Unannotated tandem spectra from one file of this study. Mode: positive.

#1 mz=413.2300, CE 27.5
dominant, >50%: 413.2297 | trace, <5%: 50.9678,50.9754,56.9872,106.0652,121.9407,123.0916,153.0548,154.0582,180.8824,257.2525,315.8111

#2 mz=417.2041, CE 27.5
dominant, >50%: 417.2032 | major, 20-50%: 59.0634,81.0707,119.0858 | minor, 5-20%: 143.1068,176.9803

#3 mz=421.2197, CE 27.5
dominant, >50%: 421.2194 | minor, 5-20%: 203.0526 | trace, <5%: 69.4424

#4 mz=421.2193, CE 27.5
dominant, >50%: 421.2195 | trace, <5%: 69.2200,201.0370,203.0526

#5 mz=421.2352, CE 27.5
dominant, >50%: 421.2351 | trace, <5%: 69.1734

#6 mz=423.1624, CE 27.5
dominant, >50%: 423.1622 | trace, <5%: 69.0342,163.0751,165.0549,175.0757,203.0707,221.1162,259.1326

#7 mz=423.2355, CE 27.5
dominant, >50%: 423.2351 | trace, <5%: 69.3972,203.0527

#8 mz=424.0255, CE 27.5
dominant, >50%: 258.9990,277.0091,282.9998,301.0104 | major, 20-50%: 98.9758,401.0115 | minor, 5-20%: 116.9862,134.9966,216.9894,234.9997,240.9884,383.0009,406.9989 | trace, <5%: 319.0198

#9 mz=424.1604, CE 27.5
dominant, >50%: 141.0699 | trace, <5%: 142.0733

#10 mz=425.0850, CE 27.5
dominant, >50%: 425.0841 | major, 20-50%: 161.0296,245.0508 | minor, 5-20%: 119.0191,143.0190,155.0189,173.0296,185.0295,197.0296,203.0403,250.8950,263.0613,275.0616,305.0726

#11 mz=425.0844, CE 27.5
dominant, >50%: 425.0841 | minor, 5-20%: 281.0321,299.0470 | trace, <5%: 56.9657,182.9959,201.0076,262.0710,263.0231,323.9884,335.9883,378.3483

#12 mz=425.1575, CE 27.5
dominant, >50%: 70.0823,98.9759 | major, 20-50%: 139.0394,140.0426,226.1486,228.1280,261.0542,262.0821,263.0899,323.1172,357.7823,384.2618

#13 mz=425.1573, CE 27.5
dominant, >50%: 425.1625 | minor, 5-20%: 245.2083 | trace, <5%: 68.0500,123.0436

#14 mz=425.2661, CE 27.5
dominant, >50%: 425.2662 | trace, <5%: 55.0549,57.0706,69.9129,83.0860,85.9516,95.0863,149.1315,218.2343,259.9262,333.2781,365.1927

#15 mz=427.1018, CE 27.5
dominant, >50%: 150.0775 | major, 20-50%: 283.0490,295.1149 | minor, 5-20%: 71.0499,85.0291,265.0386,301.0599 | trace, <5%: 56.9656,129.0549,237.0435

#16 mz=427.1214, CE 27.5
dominant, >50%: 427.1204 | major, 20-50%: 98.9758 | minor, 5-20%: 116.9862,313.0228,325.0230 | trace, <5%: 56.9657,134.9965,267.9886,279.9891,297.9997,307.0121,331.0336,343.0349,385.0460

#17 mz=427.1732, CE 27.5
dominant, >50%: 427.1726 | minor, 5-20%: 139.0389 | trace, <5%: 121.0287,123.0433,163.0757,185.0714,247.0866,265.0952,278.8550

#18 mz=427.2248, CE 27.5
dominant, >50%: 427.2298 | minor, 5-20%: 81.0707,119.8747,200.2415

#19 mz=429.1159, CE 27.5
dominant, >50%: 429.1200 | major, 20-50%: 98.9758 | minor, 5-20%: 56.9658,73.0475,91.0578,116.9863,128.9865,161.0134,237.0274,325.0219,327.0289,359.0286,369.0507,387.0572

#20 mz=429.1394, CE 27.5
dominant, >50%: 209.0444 | major, 20-50%: 83.0498 | minor, 5-20%: 55.0551,150.0312,177.0182,181.0495,194.0209,251.0549,275.0550,293.0650 | trace, <5%: 85.0290,191.0338,205.0497,210.0476

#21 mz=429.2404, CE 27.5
dominant, >50%: 429.2399 | major, 20-50%: 197.0809 | minor, 5-20%: 57.0707,67.0549,81.0705,93.0705,95.0858,105.0701,151.0755,155.0108,174.0021,408.7310,415.7791

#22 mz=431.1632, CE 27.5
dominant, >50%: 367.1206,385.1310 | major, 20-50%: 196.9531,208.9531,226.9638,390.1362 | minor, 5-20%: 72.9378,152.9633,214.9641,224.9478,244.9737,347.0951,349.1089,408.1461

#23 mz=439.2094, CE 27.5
dominant, >50%: 98.9756,191.1063 | major, 20-50%: 106.8492,116.9867,143.0414,165.8772,203.0529,274.9763

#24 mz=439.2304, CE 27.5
dominant, >50%: 439.2302 | trace, <5%: 277.1781

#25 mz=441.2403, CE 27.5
dominant, >50%: 441.2384 | minor, 5-20%: 55.0003,58.9120,66.9282,72.0454,207.8682

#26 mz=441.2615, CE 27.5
dominant, >50%: 441.2601 | minor, 5-20%: 65.9974,81.0708,153.0540

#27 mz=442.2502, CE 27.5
dominant, >50%: 442.2491 | trace, <5%: 55.0551,81.0707,91.0549,100.1127,135.1173,170.1541,182.1540,183.1581,203.0531,262.1859,392.1852,398.1873,399.1989

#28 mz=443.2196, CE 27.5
dominant, >50%: 151.0754,401.2056,443.2186 | major, 20-50%: 54.9588,108.0504,124.0448,354.4364,360.2233,383.2953

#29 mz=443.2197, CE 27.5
dominant, >50%: 142.9390 | major, 20-50%: 61.8896,61.8971,74.9997,146.1578,350.0786

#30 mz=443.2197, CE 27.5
dominant, >50%: 443.2212 | minor, 5-20%: 72.0343,87.0448,123.0443

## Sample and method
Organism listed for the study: Ardisia japonica
Mass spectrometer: Q Exactive
Title: Reference metabolome of Ardisia japonica, several tissues, redundant spectra removed
